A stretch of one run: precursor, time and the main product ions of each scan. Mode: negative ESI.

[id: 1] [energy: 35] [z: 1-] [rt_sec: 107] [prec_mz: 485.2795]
# mz Int.
53.918 1
53.921 5
469.247 1
485.280 100
//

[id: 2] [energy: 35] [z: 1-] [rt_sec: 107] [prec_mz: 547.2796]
# mz Int.
53.921 5
485.279 100
//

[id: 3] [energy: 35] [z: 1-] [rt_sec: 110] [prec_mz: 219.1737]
# mz Int.
219.086 1
219.117 1
219.174 100
219.210 1
219.248 1
//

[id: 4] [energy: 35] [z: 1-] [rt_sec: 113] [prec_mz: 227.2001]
# mz Int.
209.164 1
227.200 100
//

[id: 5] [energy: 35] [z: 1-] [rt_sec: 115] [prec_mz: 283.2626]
# mz Int.
283.123 1
283.155 1
283.263 100
283.387 1
//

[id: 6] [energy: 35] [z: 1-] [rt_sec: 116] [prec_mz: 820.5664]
# mz Int.
78.957 22
124.999 48
152.994 10
163.015 7
179.010 7
253.216 5
255.231 91
281.247 100
//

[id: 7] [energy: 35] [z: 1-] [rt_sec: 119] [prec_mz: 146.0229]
# mz Int.
50.355 45
56.829 41
60.157 45
78.713 68
85.028 69
85.470 57
87.007 100
114.487 52
120.065 69
123.425 60
//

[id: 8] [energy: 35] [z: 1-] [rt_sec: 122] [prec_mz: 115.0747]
# mz Int.
50.276 3
60.117 3
69.023 4
71.012 11
91.242 5
94.468 3
115.075 100
//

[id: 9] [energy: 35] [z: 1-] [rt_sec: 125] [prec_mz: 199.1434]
# mz Int.
58.992 7
68.994 10
128.995 32
135.043 9
146.986 5
181.133 100
182.136 4
//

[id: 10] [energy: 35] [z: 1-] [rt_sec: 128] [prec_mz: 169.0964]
# mz Int.
60.007 1
68.012 2
71.012 8
81.033 1
81.952 2
82.028 2
125.095 3
140.070 2
142.122 3
169.096 100
//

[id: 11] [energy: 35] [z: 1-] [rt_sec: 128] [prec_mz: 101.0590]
# mz Int.
56.994 53
60.991 28
73.028 3
99.041 2
101.059 100
//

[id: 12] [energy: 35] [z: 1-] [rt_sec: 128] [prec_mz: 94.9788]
# mz Int.
76.968 100
94.979 86
//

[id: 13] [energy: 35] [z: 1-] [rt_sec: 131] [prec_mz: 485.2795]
# mz Int.
53.918 1
53.921 5
469.247 1
485.279 100
//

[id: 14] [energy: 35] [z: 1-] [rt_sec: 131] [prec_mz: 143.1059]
# mz Int.
59.012 1
78.998 3
91.118 1
99.044 3
99.080 1
99.924 4
130.828 1
143.106 100
//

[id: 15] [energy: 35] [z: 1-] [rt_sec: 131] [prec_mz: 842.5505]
# mz Int.
78.957 15
124.999 18
152.994 11
179.009 4
181.025 3
253.215 4
255.231 100
259.241 5
303.231 34
//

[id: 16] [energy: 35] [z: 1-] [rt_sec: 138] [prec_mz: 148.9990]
# mz Int.
78.957 51
96.968 2
148.999 100
//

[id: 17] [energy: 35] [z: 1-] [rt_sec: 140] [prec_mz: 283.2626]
# mz Int.
283.153 1
283.198 1
283.263 100
283.387 1
//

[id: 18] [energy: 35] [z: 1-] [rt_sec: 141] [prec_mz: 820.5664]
# mz Int.
78.957 22
124.999 47
152.994 10
163.015 7
179.010 8
253.216 5
255.231 93
281.247 100
//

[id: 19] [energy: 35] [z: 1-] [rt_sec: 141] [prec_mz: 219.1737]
# mz Int.
128.070 1
219.174 100
//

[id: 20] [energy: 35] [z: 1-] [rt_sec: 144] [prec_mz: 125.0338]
# mz Int.
52.061 3
56.979 6
75.019 4
79.027 4
83.989 25
125.034 100
//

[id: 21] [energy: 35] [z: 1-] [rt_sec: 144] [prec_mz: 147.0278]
# mz Int.
53.069 22
80.064 28
85.028 36
87.007 49
129.018 30
147.028 100
//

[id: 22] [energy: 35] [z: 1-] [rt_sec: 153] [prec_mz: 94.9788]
# mz Int.
76.968 100
94.979 84
//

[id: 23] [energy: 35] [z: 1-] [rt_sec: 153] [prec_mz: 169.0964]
# mz Int.
59.970 1
71.012 6
125.095 5
169.096 100
//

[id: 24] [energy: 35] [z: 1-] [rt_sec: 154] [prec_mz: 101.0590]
# mz Int.
56.994 68
60.992 35
101.059 100
//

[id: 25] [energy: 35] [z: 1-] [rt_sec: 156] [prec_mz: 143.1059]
# mz Int.
73.010 9
74.023 1
78.999 3
98.023 2
99.043 3
99.080 1
99.924 3
100.021 35
143.106 100
//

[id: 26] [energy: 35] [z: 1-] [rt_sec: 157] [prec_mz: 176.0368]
# mz Int.
70.028 6
72.991 9
76.008 4
84.044 40
85.028 5
98.023 100
99.026 4
117.860 4
128.033 58
176.037 24
//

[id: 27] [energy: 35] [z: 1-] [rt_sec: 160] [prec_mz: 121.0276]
# mz Int.
52.145 1
64.297 1
91.244 5
93.033 6
108.020 3
121.028 100
//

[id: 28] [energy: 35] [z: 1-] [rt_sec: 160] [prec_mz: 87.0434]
# mz Int.
80.024 2
87.043 100
//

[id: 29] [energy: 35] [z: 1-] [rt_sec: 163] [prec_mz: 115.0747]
# mz Int.
60.905 2
68.994 5
71.012 47
71.049 9
115.075 100
//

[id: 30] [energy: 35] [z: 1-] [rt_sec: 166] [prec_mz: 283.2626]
# mz Int.
166.052 1
283.263 100
//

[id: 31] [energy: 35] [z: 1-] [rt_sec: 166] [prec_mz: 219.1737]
# mz Int.
91.021 1
219.174 100
//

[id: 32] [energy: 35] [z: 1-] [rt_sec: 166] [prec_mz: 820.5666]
# mz Int.
78.957 21
124.999 48
152.994 10
163.015 7
179.010 9
253.216 5
255.231 89
281.247 100
//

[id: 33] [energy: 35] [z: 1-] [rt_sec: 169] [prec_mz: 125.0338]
# mz Int.
53.074 3
54.026 3
61.080 3
69.033 4
79.050 4
79.916 4
83.012 3
83.990 8
108.120 4
125.034 100
//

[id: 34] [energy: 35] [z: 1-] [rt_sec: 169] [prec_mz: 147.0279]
# mz Int.
51.029 24
85.027 44
87.007 60
103.919 28
129.017 29
147.027 100
//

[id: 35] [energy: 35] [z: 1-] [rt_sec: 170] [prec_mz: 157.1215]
# mz Int.
86.059 6
90.970 4
102.972 2
112.038 7
113.059 9
116.070 6
128.016 3
157.122 100
//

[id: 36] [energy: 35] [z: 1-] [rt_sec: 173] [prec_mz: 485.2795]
# mz Int.
53.921 5
152.995 1
343.720 1
485.280 100
//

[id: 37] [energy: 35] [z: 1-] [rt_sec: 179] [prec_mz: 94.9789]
# mz Int.
76.968 100
94.979 85
//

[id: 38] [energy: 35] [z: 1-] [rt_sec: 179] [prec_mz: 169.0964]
# mz Int.
66.033 4
71.012 7
81.952 2
82.028 3
87.989 3
96.958 3
111.057 3
125.095 8
150.987 9
169.096 100
//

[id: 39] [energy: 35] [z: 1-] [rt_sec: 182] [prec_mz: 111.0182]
# mz Int.
59.032 2
83.012 7
98.015 2
111.018 100
//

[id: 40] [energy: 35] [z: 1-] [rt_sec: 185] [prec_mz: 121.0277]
# mz Int.
93.033 7
121.028 100
//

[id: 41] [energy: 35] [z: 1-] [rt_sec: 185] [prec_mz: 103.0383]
# mz Int.
57.033 47
59.012 6
60.007 6
85.028 3
101.023 2
103.038 100
//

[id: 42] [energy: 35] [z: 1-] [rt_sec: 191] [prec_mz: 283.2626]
# mz Int.
283.121 1
283.198 1
283.263 100
283.387 1
//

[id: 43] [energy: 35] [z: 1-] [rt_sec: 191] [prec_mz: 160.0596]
# mz Int.
59.012 6
60.992 26
70.028 4
71.012 7
72.044 15
88.039 89
89.022 6
98.059 9
116.070 32
160.060 100
//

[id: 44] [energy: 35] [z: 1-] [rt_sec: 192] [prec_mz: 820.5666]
# mz Int.
78.957 21
124.999 47
152.994 10
163.015 6
179.010 7
253.215 4
255.231 91
281.247 100
//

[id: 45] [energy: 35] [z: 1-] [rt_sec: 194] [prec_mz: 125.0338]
# mz Int.
52.018 15
52.036 14
125.034 100
//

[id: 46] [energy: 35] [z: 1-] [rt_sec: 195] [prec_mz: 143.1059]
# mz Int.
71.012 2
73.010 4
78.998 3
98.023 2
99.043 4
99.080 2
100.021 23
100.075 3
124.863 1
143.106 100
//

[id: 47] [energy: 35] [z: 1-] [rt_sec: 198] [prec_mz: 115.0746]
# mz Int.
59.012 5
68.994 8
71.012 46
71.049 19
71.052 3
72.015 4
97.027 3
98.023 3
115.075 100
//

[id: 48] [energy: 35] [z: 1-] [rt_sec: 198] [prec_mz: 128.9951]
# mz Int.
57.033 14
58.992 64
67.017 24
68.994 65
71.012 3
85.028 19
86.023 7
88.039 100
128.995 84
//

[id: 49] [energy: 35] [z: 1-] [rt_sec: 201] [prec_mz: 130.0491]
# mz Int.
86.023 4
88.039 100
130.049 11
//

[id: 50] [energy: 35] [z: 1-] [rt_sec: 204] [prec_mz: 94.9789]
# mz Int.
76.968 100
94.979 82
//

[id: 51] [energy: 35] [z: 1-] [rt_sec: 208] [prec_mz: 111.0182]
# mz Int.
83.012 4
87.983 1
111.018 100
//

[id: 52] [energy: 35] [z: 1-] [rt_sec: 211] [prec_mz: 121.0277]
# mz Int.
93.033 9
108.020 3
121.028 100
//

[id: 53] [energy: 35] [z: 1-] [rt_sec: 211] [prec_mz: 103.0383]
# mz Int.
57.033 52
59.012 21
59.023 3
60.007 11
85.028 3
101.023 3
103.038 100
//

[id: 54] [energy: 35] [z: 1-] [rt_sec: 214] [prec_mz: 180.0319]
# mz Int.
62.962 37
72.992 23
106.938 12
108.044 20
119.049 61
135.043 58
151.015 55
163.038 100
166.921 10
170.978 9
//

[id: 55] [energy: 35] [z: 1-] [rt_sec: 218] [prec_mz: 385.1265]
# mz Int.
79.955 5
166.016 100
//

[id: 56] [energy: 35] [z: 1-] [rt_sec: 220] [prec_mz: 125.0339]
# mz Int.
60.003 38
95.000 41
125.034 100
//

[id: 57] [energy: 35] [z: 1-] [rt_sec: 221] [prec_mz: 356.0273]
# mz Int.
79.955 4
166.016 100
//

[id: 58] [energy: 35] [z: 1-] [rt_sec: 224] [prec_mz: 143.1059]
# mz Int.
72.007 3
99.043 7
100.002 4
100.021 7
100.038 3
100.075 5
102.055 4
134.012 2
143.106 100
//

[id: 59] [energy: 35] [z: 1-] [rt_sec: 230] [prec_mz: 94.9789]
# mz Int.
76.968 100
94.979 80
//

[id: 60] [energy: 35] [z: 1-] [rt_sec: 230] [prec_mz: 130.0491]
# mz Int.
58.028 14
88.039 100
130.049 13
//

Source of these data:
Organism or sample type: Mus musculus
MS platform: Thermo Q Exactive Orbitrap
Study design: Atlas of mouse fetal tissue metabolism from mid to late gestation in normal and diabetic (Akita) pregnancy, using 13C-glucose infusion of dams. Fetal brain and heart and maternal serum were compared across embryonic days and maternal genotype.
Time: embryonic day 15
Genotype: wild type dam
Treatment: 13C-glucose infusion of dam for 3 hours
Health: normal pregnancy (euglycemic)
Material: fetal brain
Dataset: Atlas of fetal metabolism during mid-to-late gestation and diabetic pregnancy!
